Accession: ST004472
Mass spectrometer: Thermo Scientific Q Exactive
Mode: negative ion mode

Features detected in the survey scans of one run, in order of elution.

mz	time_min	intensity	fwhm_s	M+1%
255.992	2.35	1.6e5	4	-
661.517	2.35	1.5e5	2	-
785.496	2.35	1.4e5	2	-
337.310	2.36	8.0e5	5	-
473.282	2.36	7.2e5	9	-
657.487	2.36	5.9e5	4	51
457.153	2.36	3.3e5	5	-
285.596	2.36	3.0e5	4	37
637.282	2.36	2.4e5	8	-
167.071	2.36	1.5e5	6	-
259.230	2.36	1.5e5	2	-
335.152	2.36	5.9e5	6	-
95.952	2.36	3.1e5	3	-
441.267	2.36	3.0e5	2	-
335.296	2.36	2.8e5	3	-
229.196	2.36	2.6e5	5	-
319.227	2.36	2.3e5	2	-
289.623	2.36	1.8e5	2	-
459.345	2.36	1.7e5	3	-
287.202	2.36	1.6e5	2	-
305.417	2.36	1.5e5	2	-
357.279	2.37	1.0e6	5	-
288.609	2.37	9.3e5	4	55
629.457	2.37	9.2e5	3	51
305.124	2.37	8.4e5	4	-
320.169	2.37	8.4e5	5	-
468.120	2.37	6.2e5	3	37
635.503	2.37	4.9e5	3	45
355.166	2.37	3.8e5	4	-
283.191	2.37	3.6e5	3	-
610.491	2.37	3.6e5	4	-
296.267	2.37	3.1e5	6	-
96.960	2.37	3.0e5	2	-
339.209	2.37	2.9e5	3	-
425.235	2.37	2.6e5	4	-
342.177	2.37	2.5e5	2	-
576.230	2.37	2.4e5	2	-
591.536	2.37	2.2e5	1	-
73.249	2.37	2.1e5	3	-
509.257	2.37	2.1e5	7	-
386.200	2.37	2.0e5	2	-
323.295	2.37	1.9e5	4	-
356.173	2.37	1.8e5	2	-
276.138	2.37	1.8e5	8	-
304.107	2.37	1.7e5	1	-
639.293	2.37	1.6e5	4	-
277.028	2.37	1.4e5	4	-
399.220	2.37	6.4e5	5	32
304.409	2.37	3.0e5	2	-
650.278	2.37	2.6e5	2	-
691.330	2.37	2.2e5	7	-
365.207	2.37	1.9e5	6	-
365.224	2.37	1.7e5	2	-
603.440	2.38	5.4e5	2	50
344.288	2.38	3.8e5	3	-
316.236	2.38	2.8e5	5	-
316.632	2.38	2.3e5	10	-
84.951	2.38	1.7e5	8	-
539.410	2.38	3.5e5	3	-
257.227	2.38	3.3e5	6	-
296.118	2.38	2.9e5	2	-
291.615	2.38	2.4e5	2	-
191.180	2.39	9.5e5	4	-
298.283	2.39	8.5e5	5	-
613.519	2.39	8.5e5	4	46
480.278	2.39	7.5e5	4	40
182.046	2.39	6.4e5	5	-
341.269	2.39	4.8e5	3	-
199.097	2.39	4.7e5	5	-
317.248	2.39	3.9e5	7	-
303.607	2.39	3.6e5	4	-
305.625	2.39	2.7e5	6	-
537.394	2.39	2.3e5	3	-
122.975	2.39	2.2e5	3	-
82.954	2.39	4.8e5	6	-
589.519	2.39	4.3e5	3	-
516.307	2.39	3.5e5	3	-
393.240	2.39	2.9e5	3	-
334.143	2.39	2.6e5	4	-
335.653	2.39	2.5e5	6	-
615.535	2.39	2.3e5	3	-
404.150	2.39	2.2e5	4	-
271.228	2.39	2.2e5	2	-
316.970	2.39	1.9e5	5	-
287.105	2.40	8.0e5	7	-
581.457	2.40	7.3e5	4	48
289.217	2.40	3.2e5	5	-
474.285	2.40	2.3e5	7	-
259.969	2.40	2.2e5	4	-
517.425	2.40	2.1e5	3	-
370.169	2.40	2.0e5	4	-
586.491	2.40	9.8e5	5	-
397.205	2.40	4.1e5	3	-
321.172	2.40	3.3e5	3	-
327.959	2.41	1.0e6	5	-
377.236	2.41	5.5e5	5	-
339.253	2.41	4.2e5	4	-
519.441	2.41	2.5e5	3	-
453.231	2.41	1.9e5	6	-
294.619	2.41	8.4e5	6	30
293.248	2.41	5.5e5	4	-
87.045	2.41	4.3e5	23	-
268.237	2.41	3.8e5	5	-
247.170	2.41	3.1e5	3	-
348.159	2.41	2.9e5	5	-
451.150	2.41	2.8e5	2	-
299.259	2.41	2.6e5	4	-
529.283	2.41	2.5e5	14	-
553.519	2.41	2.4e5	2	-
192.183	2.41	2.0e5	1	-
263.013	2.41	1.9e5	13	-
239.108	2.41	1.2e5	3	-
275.201	2.42	9.4e5	5	-
303.398	2.42	9.0e5	2	-
375.220	2.42	7.6e5	5	-
189.165	2.42	7.4e5	5	-
557.456	2.42	6.6e5	4	44
328.664	2.42	6.5e5	12	-
249.185	2.42	5.1e5	5	-
487.342	2.42	3.2e5	3	-
265.217	2.42	3.1e5	3	-
309.170	2.42	3.1e5	5	-
271.228	2.42	2.8e5	3	-
421.299	2.42	2.8e5	4	-
135.118	2.42	2.5e5	3	-
143.071	2.42	2.2e5	3	-
138.056	2.42	2.1e5	3	-
301.381	2.42	6.5e5	2	-
239.201	2.42	3.1e5	5	-
352.223	2.42	2.9e5	4	-
381.058	2.42	2.5e5	5	-
271.145	2.42	2.3e5	3	-
595.271	2.42	1.9e5	4	-
275.045	2.43	2.8e5	5	-
370.153	2.43	2.7e5	2	-
256.132	2.43	2.6e5	3	-
525.487	2.43	2.4e5	2	-
249.150	2.43	2.0e5	3	-
289.616	2.43	1.0e6	4	25
280.138	2.43	8.1e5	4	28
256.370	2.43	5.3e5	3	-
281.102	2.43	5.3e5	2	-
578.245	2.43	5.3e5	5	-
366.210	2.43	4.0e5	4	-
399.089	2.43	2.3e5	4	-
509.456	2.43	2.3e5	2	-
252.204	2.43	1.9e5	4	-
515.409	2.43	1.6e5	4	-
284.116	2.44	3.7e5	2	-
485.326	2.44	3.7e5	4	-
533.456	2.44	2.7e5	2	-
366.969	2.44	1.9e5	3	-
375.256	2.44	1.9e5	5	-
357.149	2.44	5.6e5	5	-
256.103	2.44	5.3e5	3	-
511.272	2.44	4.1e5	6	-
393.267	2.44	2.9e5	2	-
163.040	2.44	2.3e5	5	-
300.638	2.44	2.0e5	1	-
681.259	2.44	1.8e5	4	-
255.630	2.45	4.1e5	4	-
284.418	2.45	2.7e5	3	-
251.013	2.45	2.2e5	2	-
358.171	2.45	2.0e5	1	-
356.676	2.45	2.0e5	8	-
359.180	2.45	2.0e5	3	-
479.409	2.45	1.8e5	3	-
473.257	2.45	1.8e5	5	-
384.311	2.45	1.6e5	2	-
293.611	2.45	1.6e5	2	-
294.985	2.45	1.3e5	7	-
251.201	2.45	8.6e5	5	-
237.185	2.45	6.1e5	5	23
289.623	2.45	4.2e5	6	-
299.076	2.45	3.2e5	6	-
451.378	2.45	3.1e5	3	-
349.167	2.45	2.7e5	5	-
305.048	2.45	2.5e5	2	-
367.165	2.45	2.1e5	5	-
501.215	2.45	1.7e5	4	-
149.024	2.45	1.6e5	7	-
277.145	2.45	1.5e5	7	-
367.042	2.45	1.5e5	2	-
349.180	2.45	1.3e5	2	-
258.153	2.46	2.6e5	4	-
358.152	2.46	1.9e5	3	-
154.014	2.46	1.8e5	10	-
243.197	2.46	1.7e5	2	-
475.378	2.46	1.7e5	4	-
457.331	2.46	1.4e5	6	-
315.625	2.46	1.3e5	4	-
329.152	2.46	1.3e5	2	-
499.363	2.46	1.2e5	2	-
341.671	2.46	6.6e5	8	-
236.105	2.46	5.9e5	4	-
225.186	2.46	4.0e5	6	-
552.299	2.46	2.0e5	5	-
269.131	2.46	1.3e5	4	-
281.611	2.46	1.2e5	2	-
291.124	2.47	6.2e5	5	-
